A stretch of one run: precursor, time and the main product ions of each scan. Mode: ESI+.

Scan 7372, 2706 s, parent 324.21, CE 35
-----
268.16 = 1000
212.10 = 31
-----

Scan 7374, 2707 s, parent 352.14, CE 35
-----
248.07 = 1000
334.17 = 868
316.10 = 305
206.00 = 172
298.21 = 87
218.06 = 70
343.03 = 34
-----

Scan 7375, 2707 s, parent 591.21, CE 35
-----
396.14 = 1000
561.28 = 801
531.38 = 204
397.16 = 155
409.32 = 43
559.55 = 41
573.29 = 35
-----

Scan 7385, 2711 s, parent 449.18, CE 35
-----
287.10 = 1000
-----

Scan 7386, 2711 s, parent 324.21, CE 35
-----
268.19 = 1000
212.05 = 36
-----

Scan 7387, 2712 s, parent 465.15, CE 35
-----
303.01 = 1000
447.10 = 38
-----

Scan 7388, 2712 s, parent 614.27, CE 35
-----
406.92 = 1000
568.82 = 233
596.28 = 178
211.17 = 96
597.52 = 92
357.13 = 69
443.41 = 59
598.90 = 51
511.10 = 49
548.01 = 45
-----

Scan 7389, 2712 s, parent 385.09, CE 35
-----
366.95 = 1000
294.98 = 942
325.01 = 475
349.06 = 424
276.97 = 382
264.93 = 128
206.09 = 124
259.02 = 85
307.00 = 70
336.78 = 64
-----

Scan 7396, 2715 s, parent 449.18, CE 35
-----
287.12 = 1000
-----

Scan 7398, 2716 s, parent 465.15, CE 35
-----
303.09 = 1000
447.23 = 52
383.17 = 34
-----

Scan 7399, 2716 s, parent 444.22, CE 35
-----
426.08 = 1000
407.00 = 719
437.40 = 573
427.19 = 448
369.93 = 430
399.22 = 265
366.41 = 264
381.54 = 234
408.41 = 229
237.50 = 196
-----

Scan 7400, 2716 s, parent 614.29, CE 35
-----
407.17 = 1000
596.60 = 496
430.95 = 243
568.65 = 198
589.72 = 178
458.10 = 159
427.01 = 152
307.48 = 137
439.45 = 129
550.73 = 113
-----

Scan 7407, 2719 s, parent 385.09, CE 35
-----
366.97 = 1000
295.02 = 672
276.92 = 471
324.95 = 443
349.11 = 339
259.08 = 125
206.05 = 86
306.95 = 80
337.02 = 63
265.06 = 56
-----

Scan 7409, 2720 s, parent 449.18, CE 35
-----
288.22 = 1000
287.16 = 482
-----

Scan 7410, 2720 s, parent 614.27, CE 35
-----
307.49 = 1000
596.06 = 736
597.00 = 729
359.39 = 538
590.78 = 521
407.14 = 407
578.84 = 406
578.24 = 326
597.67 = 288
446.04 = 274
-----

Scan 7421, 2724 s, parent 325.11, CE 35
-----
268.16 = 1000
269.14 = 192
288.97 = 107
212.04 = 32
-----

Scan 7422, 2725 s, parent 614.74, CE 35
-----
452.34 = 1000
597.44 = 808
583.08 = 686
533.48 = 656
571.27 = 602
596.75 = 530
499.35 = 522
577.13 = 517
606.55 = 470
307.54 = 421
-----

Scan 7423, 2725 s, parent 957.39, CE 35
-----
925.29 = 1000
907.22 = 620
939.35 = 603
763.30 = 418
795.26 = 364
794.45 = 224
924.31 = 179
673.39 = 157
640.45 = 136
802.49 = 129
-----

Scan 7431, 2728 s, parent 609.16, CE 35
-----
301.09 = 1000
286.15 = 53
-----

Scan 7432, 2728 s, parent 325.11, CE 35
-----
268.15 = 1000
269.14 = 184
289.02 = 69
212.08 = 35
-----

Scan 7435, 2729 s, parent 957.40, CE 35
-----
907.18 = 1000
925.69 = 851
794.46 = 830
925.08 = 788
939.31 = 787
795.36 = 413
834.51 = 254
802.28 = 226
632.60 = 208
763.50 = 188
-----

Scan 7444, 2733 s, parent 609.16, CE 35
-----
301.10 = 1000
286.02 = 45
-----

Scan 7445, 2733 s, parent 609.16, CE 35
-----
301.12 = 1000
302.12 = 549
286.04 = 46
-----

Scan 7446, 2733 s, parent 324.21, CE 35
-----
268.14 = 1000
212.09 = 31
-----

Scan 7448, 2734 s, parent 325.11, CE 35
-----
268.16 = 1000
269.14 = 198
288.82 = 81
212.12 = 36
-----

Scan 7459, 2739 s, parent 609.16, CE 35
-----
301.07 = 1000
286.12 = 44
-----

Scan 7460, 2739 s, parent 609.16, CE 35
-----
301.11 = 1000
302.13 = 366
286.04 = 49
-----

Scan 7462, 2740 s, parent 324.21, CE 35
-----
268.14 = 1000
-----

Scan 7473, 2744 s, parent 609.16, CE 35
-----
301.09 = 1000
302.07 = 575
286.02 = 46
-----

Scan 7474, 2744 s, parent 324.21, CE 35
-----
268.15 = 1000
212.11 = 39
-----

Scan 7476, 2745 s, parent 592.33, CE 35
-----
574.42 = 1000
385.38 = 648
445.43 = 387
217.15 = 186
512.25 = 131
575.46 = 130
557.44 = 120
349.38 = 99
367.25 = 90
410.25 = 82
-----

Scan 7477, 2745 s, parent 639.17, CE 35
-----
331.08 = 1000
301.15 = 177
-----

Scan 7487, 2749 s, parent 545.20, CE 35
-----
365.14 = 1000
383.23 = 729
526.83 = 640
530.31 = 530
339.15 = 401
202.93 = 294
527.63 = 216
334.00 = 197
335.22 = 150
384.31 = 149
-----

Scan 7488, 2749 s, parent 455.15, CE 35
-----
349.15 = 1000
361.12 = 742
215.12 = 275
345.20 = 112
254.99 = 40
199.05 = 35
-----

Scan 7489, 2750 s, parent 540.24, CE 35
-----
331.11 = 1000
221.07 = 434
176.99 = 348
344.76 = 259
522.61 = 185
508.21 = 149
531.52 = 147
411.43 = 136
458.66 = 121
440.49 = 109
-----

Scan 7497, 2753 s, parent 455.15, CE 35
-----
349.24 = 1000
361.22 = 845
215.12 = 155
345.30 = 120
255.14 = 42
199.05 = 32
-----

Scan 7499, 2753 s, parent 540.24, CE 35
-----
344.73 = 1000
331.19 = 938
522.60 = 834
177.02 = 711
221.04 = 686
375.17 = 626
423.25 = 534
308.10 = 287
439.38 = 273
411.04 = 264
-----

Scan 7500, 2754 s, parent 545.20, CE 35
-----
383.24 = 1000
365.20 = 980
202.96 = 626
339.32 = 342
367.27 = 326
483.39 = 281
530.33 = 276
527.10 = 241
503.79 = 220
425.19 = 214
-----

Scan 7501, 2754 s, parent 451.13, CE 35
-----
289.20 = 1000
433.06 = 240
415.23 = 177
305.14 = 115
298.84 = 56
281.02 = 54
347.16 = 53
431.64 = 49
185.08 = 30
-----

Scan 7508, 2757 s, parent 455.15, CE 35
-----
349.13 = 1000
361.11 = 748
215.02 = 104
345.22 = 93
199.05 = 43
-----

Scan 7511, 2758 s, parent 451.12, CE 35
-----
289.17 = 1000
433.00 = 428
305.13 = 235
415.08 = 222
299.18 = 169
271.22 = 98
281.03 = 74
346.84 = 71
371.32 = 50
405.26 = 46
-----

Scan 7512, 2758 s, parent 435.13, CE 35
-----
273.06 = 1000
255.13 = 213
416.41 = 123
-----

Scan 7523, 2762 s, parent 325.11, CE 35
-----
268.14 = 1000
269.13 = 202
288.87 = 90
212.05 = 31
-----

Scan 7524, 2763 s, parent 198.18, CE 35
-----
96.89 = 1000
82.84 = 940
121.08 = 612
106.90 = 558
80.85 = 459
92.85 = 448
94.92 = 422
180.11 = 394
68.98 = 377
128.06 = 364
-----

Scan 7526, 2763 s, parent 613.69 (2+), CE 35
-----
578.36 = 1000
596.49 = 975
598.13 = 911
537.77 = 763
710.52 = 525
743.21 = 433
303.15 = 408
613.72 = 371
568.18 = 355
364.48 = 314
-----

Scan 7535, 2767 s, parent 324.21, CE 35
-----
268.14 = 1000
212.07 = 35
-----

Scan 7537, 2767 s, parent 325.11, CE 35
-----
268.16 = 1000
269.16 = 188
288.82 = 86
212.08 = 37
-----

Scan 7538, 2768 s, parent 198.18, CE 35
-----
96.88 = 1000
82.95 = 919
106.97 = 826
80.95 = 656
68.93 = 633
180.02 = 611
120.96 = 554
94.84 = 523
110.91 = 479
92.86 = 417
-----

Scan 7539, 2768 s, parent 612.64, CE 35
-----
594.11 = 1000
554.24 = 922
591.69 = 639
449.95 = 587
569.55 = 544
531.13 = 537
567.09 = 530
305.32 = 440
303.04 = 405
595.52 = 396
-----

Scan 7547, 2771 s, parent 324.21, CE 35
-----
268.14 = 1000
212.08 = 35
-----

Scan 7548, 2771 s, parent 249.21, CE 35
-----
172.99 = 1000
114.91 = 330
230.99 = 181
116.85 = 132
175.00 = 110
158.97 = 73
187.00 = 65
221.15 = 62
100.93 = 61
189.09 = 49
-----

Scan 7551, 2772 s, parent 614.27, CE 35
-----
532.68 = 1000
564.60 = 986
604.67 = 915
541.34 = 906
566.44 = 821
614.63 = 608
595.91 = 589
605.70 = 580
578.46 = 519
483.89 = 493
-----

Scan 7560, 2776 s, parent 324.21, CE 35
-----
268.14 = 1000
-----

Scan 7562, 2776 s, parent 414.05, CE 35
-----
324.05 = 1000
395.27 = 683
301.18 = 304
396.21 = 263
402.26 = 162
294.08 = 146
353.07 = 96
302.30 = 93
251.24 = 85
369.38 = 84
-----

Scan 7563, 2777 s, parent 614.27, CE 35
-----
596.25 = 1000
439.78 = 515
578.63 = 433
550.94 = 344
591.94 = 298
468.60 = 240
371.13 = 215
527.97 = 211
533.01 = 204
511.12 = 176
-----

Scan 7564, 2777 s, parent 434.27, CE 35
-----
416.36 = 1000
236.17 = 177
389.31 = 31
-----

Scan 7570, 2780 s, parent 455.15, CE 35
-----
349.13 = 1000
361.13 = 858
255.20 = 57
345.26 = 43
-----

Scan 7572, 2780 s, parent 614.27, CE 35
-----
596.63 = 1000
400.38 = 409
533.27 = 364
582.51 = 328
455.76 = 276
516.22 = 261
467.14 = 252
241.25 = 250
537.11 = 247
524.24 = 229
-----

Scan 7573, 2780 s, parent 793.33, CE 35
-----
672.32 = 1000
631.25 = 318
510.28 = 249
761.05 = 105
640.49 = 91
639.74 = 74
369.24 = 50
478.04 = 49
490.29 = 46
670.21 = 33
-----

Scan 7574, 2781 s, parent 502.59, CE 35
-----
484.18 = 1000
493.06 = 916
443.29 = 690
310.31 = 660
493.72 = 508
274.30 = 479
466.63 = 478
317.17 = 455
459.32 = 425
441.35 = 422
-----

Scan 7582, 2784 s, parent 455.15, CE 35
-----
349.14 = 1000
361.13 = 710
255.13 = 45
-----

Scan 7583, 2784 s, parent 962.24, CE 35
-----
873.47 = 1000
630.38 = 453
926.00 = 391
759.48 = 347
929.03 = 282
921.80 = 164
881.52 = 147
619.57 = 105
924.09 = 65
538.11 = 58
-----

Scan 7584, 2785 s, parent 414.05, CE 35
-----
324.04 = 1000
395.37 = 387
396.07 = 299
301.19 = 266
294.09 = 140
306.09 = 77
402.59 = 70
302.12 = 69
369.28 = 63
394.19 = 52
-----

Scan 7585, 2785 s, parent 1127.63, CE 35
-----
1051.55 = 1000
1109.33 = 844
622.48 = 596
803.34 = 359
1095.40 = 242
417.43 = 165
-----

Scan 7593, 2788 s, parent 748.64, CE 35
-----
729.89 = 1000
586.22 = 701
653.43 = 666
686.06 = 599
658.56 = 471
673.92 = 389
616.22 = 382
710.58 = 292
665.54 = 253
672.70 = 242
-----

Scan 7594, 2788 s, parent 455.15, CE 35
-----
349.10 = 1000
361.18 = 921
437.33 = 111
436.50 = 47
255.23 = 38
215.12 = 32
345.22 = 30
-----

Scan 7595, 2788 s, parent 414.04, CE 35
-----
324.02 = 1000
301.21 = 244
395.30 = 228
396.13 = 217
294.02 = 150
302.30 = 73
325.11 = 51
368.04 = 44
402.25 = 43
377.47 = 41
-----

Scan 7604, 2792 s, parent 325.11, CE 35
-----
268.15 = 1000
269.14 = 204
288.84 = 94
306.98 = 40
212.20 = 32
-----

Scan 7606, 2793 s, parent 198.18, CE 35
-----
82.88 = 1000
97.00 = 974
106.94 = 734
121.00 = 691
80.87 = 624
68.91 = 615
110.98 = 589
92.92 = 551
99.99 = 527
94.98 = 521
-----

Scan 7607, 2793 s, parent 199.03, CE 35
-----
157.84 = 1000
96.98 = 974
82.96 = 735
106.99 = 612
68.93 = 609
180.98 = 522
94.84 = 518
80.83 = 504
121.02 = 501
92.88 = 451
-----

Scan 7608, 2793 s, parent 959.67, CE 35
-----
915.57 = 1000
797.48 = 800
347.31 = 223
762.97 = 202
348.43 = 171
698.46 = 155
843.42 = 132
-----

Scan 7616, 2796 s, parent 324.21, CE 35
-----
268.17 = 1000
212.06 = 34
-----

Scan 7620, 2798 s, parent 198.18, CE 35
-----
82.90 = 1000
96.88 = 977
106.98 = 651
68.82 = 580
94.99 = 503
80.85 = 488
121.02 = 480
92.81 = 457
180.08 = 380
100.00 = 359
-----

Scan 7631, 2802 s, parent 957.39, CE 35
-----
795.33 = 1000
925.32 = 896
763.31 = 830
794.56 = 303
672.22 = 145
633.06 = 115
938.68 = 88
793.53 = 85
784.24 = 80
834.50 = 76
-----

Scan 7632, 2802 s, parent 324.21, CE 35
-----
268.17 = 1000
212.03 = 35
-----

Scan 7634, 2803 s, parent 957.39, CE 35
-----
795.23 = 1000
796.36 = 588
926.36 = 500
925.33 = 426
763.45 = 419
764.36 = 368
602.30 = 63
835.18 = 62
907.50 = 62
939.59 = 61
-----

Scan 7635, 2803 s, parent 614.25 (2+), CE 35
-----
596.10 = 1000
583.46 = 879
593.49 = 408
966.25 = 362
532.80 = 321
553.04 = 272
521.83 = 268
471.26 = 267
515.90 = 263
462.58 = 245
-----

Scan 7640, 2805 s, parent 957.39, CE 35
-----
925.29 = 1000
795.35 = 973
763.28 = 921
906.85 = 216
794.59 = 206
802.25 = 151
633.23 = 128
939.50 = 79
601.42 = 73
907.47 = 68
-----

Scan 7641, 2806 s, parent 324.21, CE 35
-----
268.14 = 1000
212.01 = 34
-----

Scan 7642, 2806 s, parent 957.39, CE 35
-----
795.20 = 1000
763.31 = 898
925.33 = 883
926.42 = 697
796.38 = 504
764.38 = 502
935.55 = 137
803.40 = 129
672.11 = 100
673.15 = 84
-----

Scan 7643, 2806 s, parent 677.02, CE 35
-----
514.11 = 1000
644.30 = 495
660.25 = 446
600.12 = 318
477.18 = 288
482.37 = 238
667.61 = 225
514.73 = 218
655.36 = 214
515.35 = 213
-----

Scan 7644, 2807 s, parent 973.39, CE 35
-----
766.75 = 1000
447.13 = 712
787.75 = 535
820.93 = 503
895.95 = 392
926.98 = 348
793.70 = 285
648.50 = 192
496.32 = 84
676.10 = 84
-----

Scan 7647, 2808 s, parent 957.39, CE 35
-----
795.40 = 1000
925.41 = 972
763.23 = 916
907.28 = 282
802.26 = 272
794.80 = 228
939.29 = 176
672.08 = 109
601.27 = 104
834.13 = 89
-----

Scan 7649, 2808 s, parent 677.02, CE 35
-----
514.27 = 1000
658.79 = 697
636.60 = 584
644.27 = 470
517.33 = 448
515.44 = 441
637.70 = 340
417.17 = 329
595.22 = 326
631.67 = 228
-----

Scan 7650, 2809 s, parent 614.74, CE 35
-----
583.36 = 1000
596.59 = 650
498.24 = 223
453.27 = 165
241.17 = 136
566.58 = 117
466.61 = 114
253.28 = 110
482.19 = 99
310.95 = 85
-----

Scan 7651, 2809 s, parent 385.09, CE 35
-----
367.19 = 1000
294.88 = 813
325.00 = 658
349.00 = 536
277.07 = 463
366.58 = 203
259.09 = 136
265.04 = 68
337.17 = 48
307.05 = 43
-----

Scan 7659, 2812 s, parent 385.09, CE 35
-----
367.13 = 1000
294.90 = 775
325.06 = 646
277.06 = 477
349.07 = 296
366.41 = 159
259.00 = 143
307.11 = 74
337.02 = 45
339.16 = 44
-----

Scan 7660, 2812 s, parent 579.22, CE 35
-----
382.19 = 1000
367.26 = 908
531.26 = 826
560.91 = 596
383.24 = 480
564.39 = 420
533.07 = 398
381.01 = 282
561.67 = 231
237.10 = 191
-----

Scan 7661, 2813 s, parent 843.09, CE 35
-----
815.41 = 1000
447.30 = 823
680.01 = 760
521.21 = 621
662.55 = 621
833.40 = 579
781.89 = 569
809.92 = 559
811.45 = 505
801.27 = 492
-----

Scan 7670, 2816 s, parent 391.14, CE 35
-----
148.90 = 1000
229.05 = 660
241.12 = 339
373.12 = 334
279.01 = 285
337.13 = 275
166.97 = 263
253.13 = 249
355.10 = 186
271.17 = 183
-----

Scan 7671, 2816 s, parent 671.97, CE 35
-----
607.55 = 1000
578.06 = 617
640.46 = 556
489.14 = 551
524.67 = 488
443.41 = 479
650.43 = 479
509.21 = 470
603.86 = 438
635.90 = 426
-----

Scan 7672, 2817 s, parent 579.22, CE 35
-----
531.18 = 1000
543.13 = 946
382.37 = 828
564.22 = 814
383.35 = 758
367.15 = 499
219.03 = 393
504.97 = 345
561.35 = 325
271.02 = 254
-----

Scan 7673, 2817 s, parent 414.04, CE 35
-----
324.08 = 1000
395.31 = 928
396.23 = 511
301.23 = 482
294.02 = 145
351.17 = 110
339.21 = 97
365.53 = 84
188.92 = 59
378.24 = 59
-----

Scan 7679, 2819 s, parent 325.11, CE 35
-----
268.14 = 1000
269.16 = 207
288.92 = 88
212.05 = 36
-----

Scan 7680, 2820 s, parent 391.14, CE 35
-----
148.91 = 1000
229.04 = 729
241.14 = 361
279.07 = 319
253.09 = 318
373.24 = 284
166.98 = 255
355.06 = 216
295.18 = 201
271.08 = 150
-----

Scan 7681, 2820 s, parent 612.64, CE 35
-----
594.47 = 1000
595.33 = 776
563.99 = 727
566.44 = 671
522.37 = 624
513.63 = 493
431.02 = 490
301.17 = 380
472.41 = 375
352.28 = 374
-----

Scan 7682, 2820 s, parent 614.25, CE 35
-----
524.09 = 1000
567.97 = 581
570.18 = 383
577.99 = 341
528.70 = 311
597.41 = 290
593.56 = 272
595.90 = 262
579.44 = 247
500.08 = 239
-----

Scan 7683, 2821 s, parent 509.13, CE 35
-----
347.18 = 1000
491.15 = 85
435.50 = 40
463.37 = 40
348.32 = 33
-----

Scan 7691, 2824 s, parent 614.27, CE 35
-----
595.89 = 1000
572.65 = 760
519.56 = 535
596.57 = 514
380.42 = 436
398.33 = 416
576.09 = 384
510.87 = 348
455.47 = 325
452.21 = 325
-----

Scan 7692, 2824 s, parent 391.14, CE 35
-----
148.96 = 1000
229.06 = 311
278.98 = 245
373.14 = 244
166.96 = 210
240.96 = 179
295.20 = 161
253.01 = 141
355.15 = 140
337.11 = 130
-----

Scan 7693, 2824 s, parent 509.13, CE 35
-----
347.16 = 1000
491.25 = 128
409.49 = 61
465.22 = 45
499.80 = 43
509.05 = 37
471.39 = 33
-----

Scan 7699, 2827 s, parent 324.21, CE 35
-----
268.16 = 1000
212.14 = 32
-----

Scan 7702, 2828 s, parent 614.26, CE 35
-----
596.50 = 1000
482.90 = 442
545.81 = 269
549.68 = 243
530.51 = 243
576.91 = 238
595.46 = 205
409.22 = 195
192.25 = 183
462.92 = 145
-----

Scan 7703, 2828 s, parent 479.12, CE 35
-----
317.15 = 1000
461.25 = 33
-----

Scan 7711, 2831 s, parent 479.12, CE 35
-----
317.08 = 1000
-----

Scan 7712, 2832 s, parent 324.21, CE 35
-----
268.14 = 1000
212.05 = 37
-----

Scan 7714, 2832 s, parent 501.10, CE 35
-----
339.05 = 1000
184.89 = 219
483.22 = 108
455.35 = 64
340.26 = 62
473.20 = 30
-----

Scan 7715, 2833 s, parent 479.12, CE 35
-----
318.10 = 1000
317.06 = 430
462.35 = 87
-----

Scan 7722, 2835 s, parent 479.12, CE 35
-----
317.07 = 1000
-----

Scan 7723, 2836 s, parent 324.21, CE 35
-----
268.18 = 1000
212.13 = 38
-----

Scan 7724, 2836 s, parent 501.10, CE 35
-----
339.00 = 1000
185.06 = 292
483.35 = 68
473.07 = 67
340.06 = 45
485.39 = 31
-----

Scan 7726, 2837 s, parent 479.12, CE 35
-----
318.13 = 1000
317.12 = 375
462.04 = 41
-----

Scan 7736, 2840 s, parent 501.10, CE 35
-----
339.09 = 1000
184.91 = 168
483.46 = 84
473.09 = 43
313.03 = 37
482.44 = 35
455.38 = 34
-----

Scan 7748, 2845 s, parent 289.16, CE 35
-----
253.01 = 1000
270.98 = 658
235.15 = 77
-----

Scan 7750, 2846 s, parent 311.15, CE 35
-----
249.21 = 1000
293.12 = 977
251.06 = 281
282.95 = 81
265.16 = 59
275.22 = 53
148.90 = 51
237.18 = 46
269.98 = 46
220.87 = 42
-----

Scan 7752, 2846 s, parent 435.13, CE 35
-----
273.05 = 1000
416.49 = 85
417.25 = 77
398.83 = 33
-----

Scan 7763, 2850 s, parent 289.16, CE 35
-----
253.05 = 1000
270.95 = 549
235.06 = 62
-----

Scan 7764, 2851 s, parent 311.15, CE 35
-----
249.07 = 1000
293.17 = 577
251.07 = 171
-----

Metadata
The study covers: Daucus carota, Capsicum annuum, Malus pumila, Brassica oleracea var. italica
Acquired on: LTQ-FT (Thermo Fisher Scientific)
Run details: organism: Vitis sp.; tissue: flesh of fruit; isolate: KDRI2022_SE62_KP007
Title: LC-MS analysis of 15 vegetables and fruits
